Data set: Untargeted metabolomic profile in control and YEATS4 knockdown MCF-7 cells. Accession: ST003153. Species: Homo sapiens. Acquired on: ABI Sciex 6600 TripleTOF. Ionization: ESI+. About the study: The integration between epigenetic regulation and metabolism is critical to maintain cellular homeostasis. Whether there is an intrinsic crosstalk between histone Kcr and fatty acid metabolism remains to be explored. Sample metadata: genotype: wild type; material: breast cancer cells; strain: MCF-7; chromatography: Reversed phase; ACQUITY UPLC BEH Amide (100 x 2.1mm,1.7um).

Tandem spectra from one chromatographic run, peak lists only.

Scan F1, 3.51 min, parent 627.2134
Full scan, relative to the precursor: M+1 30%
44.0281 (3); 165.9525 (3); 172.9293 (3); 174.0436 (100); 203.8513 (3); 232.0728 (3); 248.0046 (3); 317.3157 (3); 319.7110 (3); 325.1010 (39); 366.0396 (3); 385.2878 (8); 455.6837 (3); 481.9570 (3); 483.9460 (3); 503.8591 (3); 504.6102 (3); 510.4547 (3); 511.2520 (3); 525.8256 (3); 539.6959 (3); 549.4460 (3)

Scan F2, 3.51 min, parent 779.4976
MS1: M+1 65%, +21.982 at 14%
62.0905 (7); 174.0381 (20); 184.0812 (36); 226.9609 (7); 265.8773 (7); 325.1087 (13); 339.9823 (7); 386.6905 (7); 401.2622 (7); 538.4168 (7); 576.1260 (7); 577.1384 (7); 616.3110 (7); 617.2219 (7); 638.0079 (7); 643.3116 (7); 671.8196 (7); 682.1385 (7); 701.5077 (27); 712.3588 (13); 735.4957 (13); 779.5008 (100)

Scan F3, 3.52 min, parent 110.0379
42.0268 (86); 43.0212 (86); 44.0486 (86); 46.0215 (86); 52.0168 (86); 52.9954 (86); 56.0523 (86); 59.0306 (86); 60.8860 (86); 64.9272 (86); 65.0428 (86); 68.0451 (86); 68.9955 (86); 69.0959 (86); 69.9267 (100); 70.9599 (100); 71.0973 (86); 72.8955 (86); 76.9915 (86); 78.9360 (86); 80.0688 (86); 80.9629 (86)

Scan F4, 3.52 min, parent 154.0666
40.9101 (13); 43.0313 (31); 43.9162 (13); 45.0353 (16); 50.9149 (13); 51.0664 (13); 55.0259 (16); 56.9672 (13); 58.0778 (13); 68.0277 (31); 70.0666 (31); 81.0286 (16); 85.0237 (16); 92.9225 (16); 94.0639 (16); 95.0410 (16); 111.0438 (31); 112.0442 (31); 127.0510 (16); 132.0269 (16); 134.0368 (16); 137.0325 (100)

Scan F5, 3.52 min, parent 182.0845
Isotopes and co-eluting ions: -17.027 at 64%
43.0304 (5); 45.0466 (2); 54.9863 (6); 55.9913 (2); 56.9651 (4); 59.0501 (2); 68.0288 (2); 70.0407 (2); 71.9531 (8); 83.0013 (23); 86.0362 (4); 95.0424 (2); 96.0837 (2); 97.0518 (6); 98.9775 (100); 99.9811 (30); 101.0109 (4); 111.0068 (7); 112.0680 (5); 113.0491 (2); 123.0327 (4); 138.0412 (4)

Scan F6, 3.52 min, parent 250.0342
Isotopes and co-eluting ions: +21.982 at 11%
43.0221 (3); 54.9874 (6); 59.0468 (3); 69.0749 (3); 71.9519 (6); 75.9543 (3); 82.0744 (3); 86.0153 (3); 97.0255 (3); 98.9775 (61); 99.0949 (3); 99.9853 (3); 101.0109 (6); 101.9879 (3); 105.1227 (3); 119.9333 (3); 135.0279 (6); 147.0011 (15); 152.0602 (40); 171.9989 (6); 190.0085 (100); 208.0237 (6)

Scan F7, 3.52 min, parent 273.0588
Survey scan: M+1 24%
46.0558 (13); 56.0523 (13); 85.0315 (40); 95.0520 (13); 97.0851 (13); 98.9803 (91); 104.0734 (27); 114.9412 (13); 122.0852 (100); 128.9590 (13); 135.0312 (13); 152.0637 (67); 172.9051 (13); 182.1432 (13); 190.0027 (13); 190.9239 (13); 195.8193 (13); 201.1213 (13); 208.0177 (13); 214.9396 (13); 220.1047 (13); 240.9879 (13)

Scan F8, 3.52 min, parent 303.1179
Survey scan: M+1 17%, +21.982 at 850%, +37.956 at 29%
135.0377 (5); 152.0620 (100)

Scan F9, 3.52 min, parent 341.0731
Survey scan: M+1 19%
46.0691 (6); 73.0780 (12); 80.0461 (6); 96.0576 (6); 98.9775 (18); 100.9799 (6); 110.0391 (6); 125.0047 (6); 135.0328 (18); 152.0637 (100); 154.9331 (12); 172.0598 (6); 172.9494 (6); 176.1393 (6); 186.0598 (6); 190.0182 (87); 196.0298 (6); 196.9498 (12); 214.9622 (74); 216.9511 (6); 242.0057 (12); 258.9631 (18)

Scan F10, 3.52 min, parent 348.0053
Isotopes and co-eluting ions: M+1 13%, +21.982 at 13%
70.0572 (50); 93.8705 (50); 97.8704 (50); 98.9886 (100); 113.9354 (100); 152.0620 (100); 158.9401 (50); 160.9984 (50); 170.0636 (50); 174.9978 (50); 189.9988 (100); 193.1382 (50); 197.0977 (50); 214.9684 (100); 238.9720 (50); 246.8769 (50); 269.9532 (50); 287.1963 (50); 287.9852 (100); 288.8874 (50); 341.2244 (50); 342.3962 (50)

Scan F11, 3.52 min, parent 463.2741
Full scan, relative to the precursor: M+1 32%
59.0620 (33); 70.0701 (67); 86.1000 (100); 100.9460 (67); 120.0842 (67); 120.9033 (33); 136.0636 (33); 153.1801 (33); 201.1373 (33); 217.1374 (100); 219.1404 (33); 233.0542 (33); 235.1248 (33); 245.1377 (100); 341.0349 (67); 342.0400 (100); 348.2120 (33); 350.1711 (33); 362.0118 (33); 389.8415 (33); 390.6521 (33); 393.8502 (33)

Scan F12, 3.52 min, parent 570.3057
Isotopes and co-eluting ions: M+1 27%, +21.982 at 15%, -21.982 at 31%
45.0438 (10); 106.0382 (10); 107.0827 (10); 145.1039 (20); 176.0647 (10); 203.2375 (10); 245.1443 (10); 277.0605 (10); 289.8652 (10); 327.6855 (8); 329.0453 (8); 333.3062 (8); 342.2194 (8); 358.9353 (10); 385.2847 (100); 390.0940 (8); 390.8271 (8); 391.7084 (8); 392.4012 (8); 445.5374 (10); 509.9305 (10); 548.2701 (20)

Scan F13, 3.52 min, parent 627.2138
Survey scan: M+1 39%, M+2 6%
58.9864 (3); 78.9485 (3); 80.9983 (3); 82.0515 (3); 112.9520 (3); 174.0435 (100); 253.0135 (3); 325.1033 (35); 338.9747 (3); 385.3040 (3); 449.2531 (2); 452.2876 (2); 455.8363 (2); 456.5146 (2); 457.0283 (2); 457.1755 (2); 530.8094 (3); 542.1075 (3); 548.5729 (3); 581.7759 (3); 584.6506 (3); 610.4560 (3)

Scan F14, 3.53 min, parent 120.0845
40.9380 (17); 43.0221 (20); 45.0494 (17); 48.9743 (17); 52.0199 (17); 53.0415 (17); 54.0390 (17); 55.0207 (17); 56.0513 (20); 57.0404 (17); 58.0693 (40); 59.0706 (20); 60.0467 (17); 60.9035 (17); 63.9660 (17); 67.0368 (17); 72.9267 (17); 73.0360 (17); 77.0310 (20); 79.0584 (20); 89.0817 (20); 102.0929 (100)

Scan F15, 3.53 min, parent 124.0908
42.0350 (100); 43.0378 (4); 53.0374 (4); 78.0371 (7); 80.0474 (5); 81.0552 (3); 83.0013 (13); 101.0109 (3); 111.0068 (10)

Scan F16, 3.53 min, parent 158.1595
41.0387 (17); 43.0313 (17); 44.0532 (17); 46.0148 (17); 54.9853 (34); 56.0513 (51); 56.9640 (34); 57.0680 (34); 57.9365 (17); 58.0671 (100); 67.0333 (17); 70.0666 (17); 71.0499 (17); 71.9543 (17); 72.0831 (34); 81.0678 (34); 81.9166 (17); 84.0855 (17); 85.0677 (17); 98.0081 (34); 98.9830 (51); 99.9825 (34)

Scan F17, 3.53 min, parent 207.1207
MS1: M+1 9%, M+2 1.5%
42.0341 (4); 77.0384 (3); 79.0559 (7); 93.0742 (3); 103.0566 (28); 107.0522 (13); 120.0842 (100); 131.0501 (6); 161.1144 (4)

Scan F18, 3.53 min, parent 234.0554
45.0343 (51); 46.0653 (13); 55.0593 (13); 65.9013 (13); 72.0819 (13); 77.0421 (13); 79.0559 (13); 83.0538 (25); 93.0770 (13); 99.0446 (13); 101.0604 (25); 103.0566 (38); 105.0420 (13); 107.0536 (13); 111.0453 (100); 120.0842 (77); 123.0577 (25); 155.0731 (75); 173.0862 (96); 190.0666 (25); 191.1629 (51); 192.0499 (25)

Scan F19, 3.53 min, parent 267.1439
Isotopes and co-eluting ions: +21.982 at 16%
57.0340 (20); 58.0639 (20); 71.0499 (20); 74.0616 (100); 83.0513 (20); 84.0455 (20); 98.9858 (60); 111.0157 (20); 114.9201 (20); 115.1251 (20); 116.0331 (20); 120.0872 (60); 130.0722 (20); 135.0377 (20); 136.0686 (80); 137.0753 (20); 138.0676 (40); 148.0645 (40); 149.0632 (40); 152.0637 (40); 166.0954 (40); 180.0854 (40)

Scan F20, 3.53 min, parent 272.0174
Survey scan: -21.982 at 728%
46.0644 (25); 75.0287 (25); 85.0535 (25); 110.1098 (25); 136.0636 (25); 138.0346 (25); 145.0989 (25); 146.9994 (25); 165.9885 (25); 172.9532 (50); 176.0982 (25); 178.9876 (25); 190.0065 (100); 196.0121 (25); 197.9827 (25); 208.0481 (25); 212.9292 (25); 214.9560 (25); 226.0955 (25); 227.8911 (25); 229.0658 (25); 241.7740 (25)

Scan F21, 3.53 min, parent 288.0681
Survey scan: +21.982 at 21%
58.0639 (13); 61.0100 (13); 67.0598 (13); 69.0726 (13); 71.0843 (13); 75.0275 (13); 88.0738 (13); 91.0181 (13); 98.9761 (13); 104.9916 (13); 106.0918 (27); 109.1020 (13); 116.0740 (27); 121.0471 (13); 126.0139 (13); 126.9908 (13); 135.0312 (27); 136.0653 (67); 137.0671 (100); 152.0602 (67); 153.0636 (54); 246.1730 (27)

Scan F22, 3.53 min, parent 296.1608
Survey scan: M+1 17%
46.0672 (12); 57.0351 (4); 59.0479 (4); 61.0144 (4); 85.0302 (100); 94.0980 (4); 101.0519 (4); 102.9795 (4); 104.0648 (4); 109.0682 (17); 120.0333 (4); 121.0115 (4); 128.0239 (4); 133.0916 (4); 135.0459 (17); 140.1495 (4); 144.1052 (8); 145.9397 (4); 149.0289 (17); 153.0618 (4); 237.0813 (8); 254.8948 (8)

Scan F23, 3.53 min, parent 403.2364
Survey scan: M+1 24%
62.0141 (5); 82.9437 (5); 85.0340 (5); 96.9038 (5); 129.0229 (11); 136.0636 (5); 145.9890 (5); 147.9808 (5); 164.1486 (5); 173.9267 (5); 190.0104 (5); 203.2215 (5); 226.0068 (5); 235.0839 (5); 240.9923 (5); 252.1826 (100); 260.9616 (5); 273.0423 (5); 278.9655 (5); 290.0160 (5); 308.7744 (5); 313.9274 (5)

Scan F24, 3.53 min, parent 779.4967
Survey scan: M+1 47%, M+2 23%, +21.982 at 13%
54.0514 (7); 62.9651 (7); 84.1151 (7); 92.8940 (7); 118.8844 (7); 138.0462 (7); 147.0317 (7); 184.0773 (15); 208.8739 (7); 237.2739 (7); 252.1871 (22); 257.1029 (7); 260.8958 (15); 282.0042 (7); 282.7811 (7); 293.9760 (15); 298.7129 (7); 331.7557 (7); 344.9729 (7); 373.8266 (7); 735.4836 (15); 779.5001 (100)

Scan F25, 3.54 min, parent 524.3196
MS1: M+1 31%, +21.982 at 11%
247.2504 (2); 339.3011 (100); 352.3048 (2)

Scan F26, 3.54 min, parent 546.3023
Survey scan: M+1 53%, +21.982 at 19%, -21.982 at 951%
106.0499 (8); 115.1418 (8); 119.0868 (8); 120.9683 (8); 135.1228 (8); 159.0341 (8); 188.9195 (8); 208.0056 (86); 247.7302 (8); 264.0243 (8); 268.1714 (8); 268.3049 (8); 285.9404 (8); 333.1576 (8); 339.2959 (100); 355.0005 (8); 361.2958 (46); 374.2808 (8); 391.8394 (8); 459.2636 (16); 516.2754 (16); 546.3044 (29)

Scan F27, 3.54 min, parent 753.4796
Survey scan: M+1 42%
149.1869 (2); 184.0831 (32); 339.2959 (2); 360.0067 (1); 361.4214 (1); 363.6879 (1); 364.8306 (1); 367.8621 (2); 369.3542 (1); 369.6811 (1); 375.2276 (1); 377.7336 (1); 437.4261 (2); 492.4167 (2); 523.3502 (2); 650.0159 (2); 650.3850 (2); 666.4392 (8); 673.4852 (2); 675.5036 (25); 709.4921 (14); 753.4796 (100)

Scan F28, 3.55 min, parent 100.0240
41.0306 (50); 43.0203 (50); 43.9237 (43); 47.0444 (43); 53.0016 (43); 53.9801 (43); 54.9895 (50); 55.9945 (50); 56.9280 (50); 58.0275 (100); 58.9994 (100); 61.0001 (43); 62.0462 (43); 62.8882 (43); 65.8979 (43); 69.0364 (43); 70.0725 (50); 73.9565 (43); 74.8742 (43); 80.0890 (43); 82.0528 (50); 95.9599 (50)

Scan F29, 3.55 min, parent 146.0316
57.9879 (5); 58.9961 (100); 86.9891 (4); 100.0233 (39); 105.0003 (3)

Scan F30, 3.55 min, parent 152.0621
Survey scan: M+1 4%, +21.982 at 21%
43.0295 (6); 55.0280 (5); 80.0248 (5); 82.0401 (9); 93.0106 (2); 107.0377 (5); 109.0536 (3); 110.0377 (43); 134.0516 (2); 135.0346 (100); 152.0586 (14)

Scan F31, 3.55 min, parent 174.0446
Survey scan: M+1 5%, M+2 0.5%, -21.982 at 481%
40.9803 (5); 47.9081 (10); 55.0280 (20); 56.0608 (5); 80.0299 (5); 82.0439 (10); 83.0744 (10); 94.9712 (5); 96.0714 (5); 102.9910 (5); 104.0477 (5); 105.1458 (5); 107.0406 (15); 109.0522 (10); 110.0377 (30); 114.0601 (5); 119.0700 (10); 126.1292 (5); 128.1083 (5); 130.0707 (10); 135.0297 (100); 152.0638 (20)

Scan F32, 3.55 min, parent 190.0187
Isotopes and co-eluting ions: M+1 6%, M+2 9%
41.0315 (50); 43.9945 (50); 58.0650 (50); 67.0265 (50); 69.0189 (50); 75.9617 (50); 84.0881 (50); 86.0610 (50); 101.9497 (50); 102.0589 (100); 109.0375 (50); 118.0691 (100); 127.0194 (50); 129.0325 (50); 131.0679 (50); 133.1533 (43); 134.0662 (50); 140.9978 (50); 155.0662 (100); 160.9148 (50); 171.9972 (50); 173.0753 (50)

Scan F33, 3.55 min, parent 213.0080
43.9572 (50); 45.0221 (50); 58.0693 (50); 61.0232 (50); 72.9412 (50); 73.0781 (50); 81.9993 (50); 93.0730 (50); 96.9357 (50); 99.0600 (50); 109.0786 (50); 111.0469 (50); 112.9252 (100); 134.0402 (50); 134.9856 (43); 137.9258 (43); 140.1014 (43); 171.0934 (50); 178.1014 (50); 193.0856 (50); 196.0890 (50); 209.0183 (50)

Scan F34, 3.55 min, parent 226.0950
40.0002 (25); 56.9672 (25); 75.8760 (25); 78.0396 (25); 79.0597 (50); 79.9406 (50); 81.0363 (25); 82.9988 (50); 84.0018 (50); 96.0797 (25); 98.9566 (25); 101.0110 (25); 102.0149 (50); 102.9753 (100); 107.0523 (75); 110.9136 (25); 112.0071 (25); 120.0596 (75); 123.9824 (25); 124.0842 (25); 125.0362 (25); 134.0955 (25)

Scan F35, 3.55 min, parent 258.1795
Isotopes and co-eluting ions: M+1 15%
54.9853 (3); 56.9651 (3); 60.0827 (8); 69.0738 (5); 85.0302 (100); 98.9761 (53); 99.9826 (3); 126.0708 (28); 138.0578 (3); 144.1171 (3); 154.9350 (5); 157.0237 (3)

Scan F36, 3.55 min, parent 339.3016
85.0302 (8); 98.9775 (33); 152.0569 (6); 198.9767 (3); 214.9665 (6); 236.9430 (3); 256.9747 (100); 274.9873 (6)

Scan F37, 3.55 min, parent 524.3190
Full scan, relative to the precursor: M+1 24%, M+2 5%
109.1065 (2); 242.0583 (2); 247.2482 (2); 256.9724 (5); 265.2611 (4); 339.3036 (100); 352.3021 (3)

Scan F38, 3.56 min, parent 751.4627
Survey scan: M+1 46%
71.0737 (5); 94.9959 (5); 135.1195 (5); 179.1814 (5); 184.0793 (16); 230.0582 (5); 247.2548 (5); 265.2520 (5); 273.7303 (5); 306.1821 (5); 339.2959 (100); 387.6942 (5); 405.6884 (5); 431.4943 (5); 454.9789 (5); 489.4305 (5); 547.4283 (5); 548.4120 (5); 587.4272 (5); 673.4889 (16); 745.7916 (11); 751.4710 (63)

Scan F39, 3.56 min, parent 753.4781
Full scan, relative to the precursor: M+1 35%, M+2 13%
44.9910 (4); 66.9425 (4); 72.0724 (4); 155.1817 (4); 184.0793 (26); 224.2736 (4); 271.1924 (4); 310.3126 (8); 390.8024 (4); 401.2114 (4); 524.4149 (4); 605.8574 (4); 608.0560 (4); 610.4460 (4); 638.4658 (4); 650.3958 (4); 664.3982 (4); 666.4428 (12); 675.5000 (29); 709.4958 (16); 751.4556 (12); 753.4796 (100)

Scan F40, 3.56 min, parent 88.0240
41.0631 (12); 42.0342 (12); 43.0203 (43); 44.0001 (14); 45.9586 (12); 46.0663 (12); 47.9724 (12); 48.9330 (12); 56.0503 (12); 56.9259 (12); 57.9901 (29); 58.9962 (100); 64.9613 (12); 68.9302 (12); 71.0666 (14); 72.8848 (12); 73.0012 (12); 76.0315 (12); 79.0660 (12); 86.0636 (12); 88.0212 (14)

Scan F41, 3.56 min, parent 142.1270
43.0535 (43); 44.0505 (100); 44.9015 (43); 48.9733 (50); 55.0552 (100); 55.9787 (43); 56.9651 (50); 58.0693 (43); 59.0156 (43); 60.9650 (43); 67.0437 (43); 68.0486 (43); 71.9520 (50); 80.0513 (100); 81.0464 (100); 82.9950 (100); 84.0070 (50); 96.0604 (100); 99.9924 (50); 100.9729 (50); 102.0278 (50); 108.9730 (50)

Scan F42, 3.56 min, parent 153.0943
40.0171 (4); 53.9987 (5); 55.0291 (14); 56.0313 (14); 62.8838 (5); 65.0179 (5); 68.9967 (4); 70.0455 (4); 78.0384 (5); 80.0274 (5); 81.0275 (23); 82.0388 (5); 83.0462 (5); 96.9606 (5); 107.0363 (5); 108.0521 (5); 109.0581 (5); 110.0377 (18); 111.0425 (30); 123.0828 (5); 135.0379 (14); 136.0359 (100)

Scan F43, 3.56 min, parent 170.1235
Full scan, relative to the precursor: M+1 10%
42.0323 (20); 44.0141 (40); 54.0184 (20); 55.0562 (100); 56.0513 (40); 56.9662 (40); 57.0723 (40); 58.0779 (20); 59.0599 (20); 68.0521 (40); 69.0715 (40); 70.0643 (40); 79.0547 (60); 81.0338 (20); 83.0898 (40); 86.0623 (20); 91.0598 (40); 93.0459 (40); 96.0770 (40); 107.0523 (40); 125.0960 (40); 143.0680 (40)

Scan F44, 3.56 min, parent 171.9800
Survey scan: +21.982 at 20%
51.0695 (33); 55.0562 (33); 57.0426 (33); 60.0370 (33); 67.0530 (33); 72.0832 (67); 81.0502 (33); 82.0681 (33); 83.0860 (33); 91.0557 (33); 98.9636 (33); 107.9105 (33); 111.0602 (33); 112.9253 (100); 114.8615 (29); 116.1135 (29); 127.0828 (33); 127.8969 (33); 130.0659 (33); 132.0755 (33); 142.8898 (33); 146.0724 (33)

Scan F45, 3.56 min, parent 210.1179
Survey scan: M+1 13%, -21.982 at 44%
40.9083 (3); 42.0351 (10); 44.0505 (3); 48.9517 (3); 59.0620 (100); 68.0973 (3); 70.0725 (8); 86.9053 (3); 88.0805 (3); 100.9814 (3); 106.0875 (8); 107.0480 (3); 112.0622 (3); 114.0616 (3); 118.0906 (5); 123.0298 (3); 127.0147 (3); 140.0565 (5); 148.0373 (3); 151.1364 (3); 154.1279 (3); 168.0629 (5)

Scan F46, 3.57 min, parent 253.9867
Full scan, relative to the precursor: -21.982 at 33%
56.9673 (50); 60.0468 (25); 62.0684 (25); 72.9436 (50); 79.0423 (25); 103.0652 (50); 105.0695 (25); 106.1092 (25); 110.0716 (25); 125.9873 (100); 127.9891 (75); 138.9046 (25); 152.0587 (25); 154.0250 (25); 156.0900 (25); 160.8043 (25); 164.9961 (25); 171.9733 (25); 173.7861 (25); 176.0816 (25); 186.8277 (25); 191.1184 (25)

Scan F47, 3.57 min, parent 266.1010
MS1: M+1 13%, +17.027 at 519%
45.0325 (3); 59.0512 (3); 71.0133 (3); 73.0325 (3); 82.0287 (8); 83.0360 (5); 87.0456 (3); 98.1001 (3); 101.0266 (5); 119.0393 (5); 136.0671 (100); 137.0689 (19); 148.0647 (30); 149.0685 (5); 150.0585 (7); 176.0648 (3); 177.0695 (7); 178.0752 (8); 179.0818 (10); 183.0093 (3); 189.0935 (3); 203.0875 (5)

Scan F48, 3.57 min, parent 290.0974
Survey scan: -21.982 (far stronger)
46.9172 (5); 61.0232 (5); 71.0867 (5); 74.0823 (5); 77.9441 (5); 80.0576 (5); 82.0337 (5); 84.0340 (5); 85.9815 (5); 98.9846 (5); 101.0280 (5); 102.0590 (5); 106.0861 (5); 115.0408 (11); 124.0780 (5); 136.0671 (100); 148.0510 (5); 159.0005 (5); 162.1401 (5); 174.0400 (27); 176.8433 (5); 188.0783 (11)

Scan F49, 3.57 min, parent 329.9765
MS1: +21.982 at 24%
71.0867 (25); 81.0743 (25); 98.9930 (25); 119.0163 (25); 119.1574 (25); 121.0286 (25); 123.0859 (25); 140.9544 (25); 152.0535 (25); 154.9386 (25); 156.9744 (25); 167.1895 (25); 169.0006 (25); 170.0858 (25); 174.0548 (25); 177.1612 (25); 180.2215 (25); 181.0582 (25); 198.9629 (25); 223.9665 (100); 269.9489 (75); 313.2185 (50)

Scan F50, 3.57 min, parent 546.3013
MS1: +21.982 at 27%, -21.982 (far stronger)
80.0550 (33); 117.8372 (33); 120.9544 (33); 128.8586 (33); 147.1069 (33); 156.8776 (33); 161.0718 (33); 164.9871 (33); 198.8381 (33); 199.9275 (33); 203.1837 (33); 208.0057 (100); 226.7598 (33); 239.8464 (33); 240.1185 (33); 247.7812 (33); 285.7148 (33); 289.2222 (33); 296.1974 (33); 296.3134 (33); 361.2880 (67); 453.9814 (67)

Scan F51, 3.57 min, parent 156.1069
41.0379 (20); 41.9131 (20); 56.9683 (40); 61.9666 (20); 65.0417 (20); 67.0576 (20); 68.0521 (40); 70.0302 (20); 70.9470 (20); 72.0438 (20); 72.9388 (40); 81.0477 (40); 82.0554 (20); 83.0642 (40); 89.0036 (20); 93.0459 (40); 94.0681 (20); 95.0617 (20); 96.0839 (40); 110.0775 (100); 111.0528 (20); 114.8916 (20)

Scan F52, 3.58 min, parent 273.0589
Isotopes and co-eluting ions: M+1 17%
58.8926 (33); 59.0048 (33); 75.0288 (33); 85.0303 (100); 89.0022 (33); 98.9790 (67); 110.8619 (33); 111.0069 (33); 115.0574 (67); 117.0589 (33); 118.0814 (33); 122.0838 (67); 122.9472 (33); 125.9920 (33); 132.0836 (33); 133.0642 (33); 134.0549 (33); 135.0705 (33); 152.0725 (67); 159.9021 (33); 160.0780 (67); 251.2220 (67)

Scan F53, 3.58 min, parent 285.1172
40.9038 (14); 42.9070 (14); 58.0618 (14); 70.0572 (14); 94.9069 (27); 98.9608 (14); 99.9826 (14); 110.8545 (14); 116.1151 (14); 119.0409 (14); 130.9924 (14); 136.0621 (100); 137.0689 (68); 138.0711 (27); 142.9503 (14); 148.0613 (27); 151.9755 (14); 153.0098 (14); 156.1813 (14); 156.9551 (14); 210.0192 (27); 268.1140 (27)

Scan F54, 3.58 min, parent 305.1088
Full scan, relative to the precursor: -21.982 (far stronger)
42.9853 (50); 45.9548 (50); 46.0673 (50); 65.8923 (50); 80.9807 (50); 94.9411 (50); 98.9636 (50); 128.9719 (50); 135.0134 (50); 136.0687 (50); 136.9455 (50); 140.0466 (50); 154.9333 (50); 158.0380 (50); 175.9418 (50); 176.9704 (50); 178.8995 (100); 205.2623 (50); 250.9970 (100); 270.0944 (100); 281.6978 (100); 288.0761 (100)

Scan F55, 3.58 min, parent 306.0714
71.0393 (100); 72.9220 (100); 82.0236 (100); 86.0962 (100); 88.0410 (100); 103.1352 (100); 107.0654 (100); 110.8619 (100); 122.9955 (100); 140.8643 (100); 141.8351 (100); 148.0596 (100); 152.9681 (100); 158.9297 (100); 169.9410 (100); 171.1303 (100); 176.8975 (100); 191.0776 (100); 194.9513 (100); 205.0228 (100); 205.8124 (100); 208.1253 (100)

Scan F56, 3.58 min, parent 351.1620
47.8984 (20); 66.9632 (20); 69.9444 (20); 71.9710 (20); 111.9358 (20); 117.0604 (20); 122.0714 (100); 124.0889 (40); 152.0552 (80); 185.0665 (20); 188.1535 (20); 189.9467 (20); 190.2141 (20); 191.0154 (20); 192.1612 (20); 204.0942 (20); 204.7935 (20); 205.1355 (20); 209.1037 (20); 223.7773 (20); 230.0946 (60); 234.0897 (20)

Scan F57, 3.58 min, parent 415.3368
41.0253 (50); 101.8674 (50); 125.9573 (100); 130.9136 (50); 163.9004 (50); 167.0496 (50); 170.2178 (50); 180.9599 (50); 253.9603 (50); 256.9703 (100); 270.0320 (50); 274.9851 (50); 280.9647 (50); 286.7919 (50); 304.2279 (50); 307.7483 (50); 312.9052 (50); 314.9245 (50); 321.1324 (50); 330.0509 (50); 333.1501 (50); 341.0327 (50)

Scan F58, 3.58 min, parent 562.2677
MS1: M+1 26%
42.9272 (11); 46.0673 (11); 57.9826 (11); 59.9760 (11); 105.9906 (11); 171.9052 (11); 173.0975 (11); 185.2348 (11); 226.8593 (11); 251.9888 (11); 266.2739 (11); 275.8784 (11); 279.2899 (11); 287.0942 (11); 311.0013 (11); 316.8228 (11); 325.8719 (11); 381.9161 (11); 414.2108 (11); 457.2271 (100); 465.9470 (11); 475.2393 (53)

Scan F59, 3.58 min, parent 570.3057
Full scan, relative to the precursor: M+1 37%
68.9605 (20); 72.0855 (20); 94.9932 (20); 119.0639 (20); 155.0103 (20); 166.9170 (20); 173.0273 (20); 241.8486 (20); 245.2261 (20); 272.0333 (20); 283.3347 (20); 293.2250 (20); 305.0079 (20); 311.2442 (20); 332.3835 (20); 342.2172 (40); 351.8645 (20); 363.2621 (20); 384.1192 (20); 385.2962 (100); 450.9830 (40); 457.2241 (40)

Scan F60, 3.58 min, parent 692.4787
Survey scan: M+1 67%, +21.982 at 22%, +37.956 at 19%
44.9542 (20); 49.9181 (20); 63.0767 (20); 85.0640 (20); 163.1905 (20); 184.0737 (40); 231.1980 (20); 275.0294 (20); 281.0283 (20); 342.2120 (20); 363.9776 (20); 382.7267 (20); 385.2962 (20); 386.2043 (20); 390.9443 (20); 415.3356 (100); 430.8379 (20); 455.8188 (20); 472.7762 (20); 474.0085 (20); 499.4775 (20); 692.4771 (80)
